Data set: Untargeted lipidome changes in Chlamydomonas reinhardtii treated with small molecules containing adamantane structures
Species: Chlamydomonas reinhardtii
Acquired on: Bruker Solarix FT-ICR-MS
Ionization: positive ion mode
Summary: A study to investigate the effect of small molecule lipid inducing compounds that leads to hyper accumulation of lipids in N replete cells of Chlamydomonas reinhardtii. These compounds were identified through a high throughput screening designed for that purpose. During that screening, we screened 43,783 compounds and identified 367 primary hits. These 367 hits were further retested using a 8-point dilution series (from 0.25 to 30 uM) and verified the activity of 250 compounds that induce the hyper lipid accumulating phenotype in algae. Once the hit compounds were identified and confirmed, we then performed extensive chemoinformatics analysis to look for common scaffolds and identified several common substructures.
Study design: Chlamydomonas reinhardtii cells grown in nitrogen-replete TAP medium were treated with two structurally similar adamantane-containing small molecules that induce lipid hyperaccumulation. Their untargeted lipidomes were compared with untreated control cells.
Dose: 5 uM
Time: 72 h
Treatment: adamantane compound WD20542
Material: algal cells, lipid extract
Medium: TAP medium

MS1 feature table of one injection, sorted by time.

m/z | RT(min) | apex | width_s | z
1002.730 | 27.45 | 2.7e6 | 28 | -
1642.859 | 27.45 | 1.7e6 | 7 | 1
1928.301 | 27.46 | 4.3e6 | 21 | -
367.284 | 27.46 | 3.5e6 | 12 | -
823.726 | 27.47 | 3.2e6 | 11 | -
391.879 | 27.47 | 2.3e6 | 8 | -
261.229 | 27.47 | 2.0e6 | 6 | -
261.239 | 27.47 | 1.9e6 | 10 | -
826.633 | 27.47 | 1.8e6 | 23 | -
391.401 | 27.48 | 2.9e6 | 4 | -
774.556 | 27.48 | 2.5e6 | 8 | -
774.604 | 27.49 | 3.3e6 | 9 | 1
1663.391 | 27.50 | 2.6e6 | 23 | -
1184.999 | 27.50 | 2.5e6 | 33 | -
914.771 | 27.50 | 2.0e6 | 15 | -
940.804 | 27.51 | 2.8e6 | 20 | -
775.559 | 27.51 | 1.8e6 | 11 | -
1637.128 | 27.52 | 2.4e6 | 7 | 1
846.594 | 27.54 | 6.5e6 | 19 | 1
847.658 | 27.54 | 6.1e6 | 15 | -
748.538 | 27.55 | 3.4e6 | 7 | -
913.679 | 27.55 | 2.0e6 | 18 | -
914.790 | 27.55 | 2.0e6 | 5 | 1
941.808 | 27.55 | 1.9e6 | 17 | -
737.440 | 27.55 | 1.8e6 | 7 | -
423.339 | 27.56 | 3.8e6 | 17 | 2
898.603 | 27.57 | 5.9e6 | 27 | 1
436.376 | 27.57 | 3.8e6 | 17 | 2
748.596 | 27.57 | 3.7e6 | 27 | 1
1457.863 | 27.57 | 2.6e6 | 35 | 1
913.771 | 27.57 | 2.4e6 | 24 | -
1003.734 | 27.57 | 1.9e6 | 29 | -
899.676 | 27.58 | 6.8e6 | 17 | -
824.730 | 27.58 | 4.5e6 | 23 | -
449.350 | 27.58 | 3.2e6 | 18 | 2
437.347 | 27.58 | 2.6e6 | 16 | -
761.533 | 27.58 | 2.3e6 | 19 | -
940.708 | 27.58 | 2.0e6 | 19 | 1
774.490 | 27.58 | 1.8e6 | 28 | 1
1611.261 | 27.58 | 1.8e6 | 5 | -
1664.293 | 27.58 | 1.7e6 | 3 | -
899.763 | 27.59 | 7.4e6 | 21 | 1
760.569 | 27.59 | 6.1e6 | 9 | -
787.637 | 27.59 | 5.8e6 | 14 | -
1928.275 | 27.59 | 4.2e6 | 19 | -
794.645 | 27.59 | 4.2e6 | 9 | 1
748.486 | 27.59 | 2.4e6 | 39 | 1
800.623 | 27.59 | 2.3e6 | 22 | 1
914.697 | 27.59 | 2.0e6 | 15 | -
290.921 | 27.59 | 1.9e6 | 15 | 3
423.355 | 27.59 | 1.8e6 | 14 | -
290.914 | 27.59 | 1.8e6 | 15 | 3
1664.398 | 27.60 | 2.7e6 | 19 | 1
787.657 | 27.60 | 2.2e6 | 5 | -
1611.368 | 27.61 | 3.2e6 | 16 | 1
290.906 | 27.61 | 2.5e6 | 18 | 3
1186.003 | 27.61 | 2.3e6 | 29 | -
782.814 | 27.61 | 2.0e6 | 7 | -
846.537 | 27.61 | 1.8e6 | 18 | 1
941.775 | 27.61 | 1.7e6 | 8 | -
774.587 | 27.62 | 5.0e6 | 21 | 1
748.570 | 27.62 | 4.7e6 | 30 | 1
783.494 | 27.64 | 6.7e6 | 4 | -
195.925 | 27.64 | 4.7e6 | 6 | -
1637.100 | 27.64 | 3.9e6 | 3 | 1
1636.859 | 27.64 | 3.8e6 | 15 | 1
898.538 | 27.64 | 2.0e6 | 20 | 1
260.887 | 27.64 | 2.0e6 | 6 | -
875.761 | 27.65 | 5.4e6 | 14 | 1
848.740 | 27.65 | 4.3e6 | 15 | -
1287.236 | 27.65 | 3.5e6 | 17 | 1
800.598 | 27.65 | 3.1e6 | 33 | -
1550.227 | 27.66 | 5.0e6 | 6 | 1
261.239 | 27.66 | 4.1e6 | 4 | -
425.354 | 27.66 | 2.3e6 | 17 | 2
391.376 | 27.67 | 6.6e6 | 9 | 2
823.657 | 27.67 | 6.6e6 | 13 | -
774.542 | 27.67 | 4.0e6 | 23 | 1
783.477 | 27.67 | 3.4e6 | 4 | -
392.347 | 27.67 | 3.3e6 | 13 | -
260.925 | 27.67 | 3.0e6 | 7 | -
872.469 | 27.67 | 2.8e6 | 23 | 1
391.389 | 27.67 | 2.5e6 | 14 | -
825.683 | 27.67 | 2.1e6 | 7 | -
825.732 | 27.67 | 2.1e6 | 22 | -
367.281 | 27.67 | 2.1e6 | 26 | 2
783.813 | 27.67 | 1.8e6 | 10 | -
1445.103 | 27.68 | 4.7e6 | 15 | -
261.229 | 27.68 | 4.7e6 | 13 | -
773.690 | 27.68 | 3.8e6 | 11 | 2
773.579 | 27.68 | 3.7e6 | 11 | 2
823.598 | 27.68 | 2.9e6 | 21 | 1
1588.367 | 27.68 | 2.5e6 | 13 | 1
851.627 | 27.68 | 2.3e6 | 21 | -
801.603 | 27.68 | 2.0e6 | 24 | -
1315.262 | 27.68 | 1.9e6 | 21 | 1
411.839 | 27.68 | 1.9e6 | 15 | 2
261.241 | 27.69 | 3.0e6 | 5 | -
261.222 | 27.69 | 2.6e6 | 9 | -
783.832 | 27.69 | 2.4e6 | 10 | -
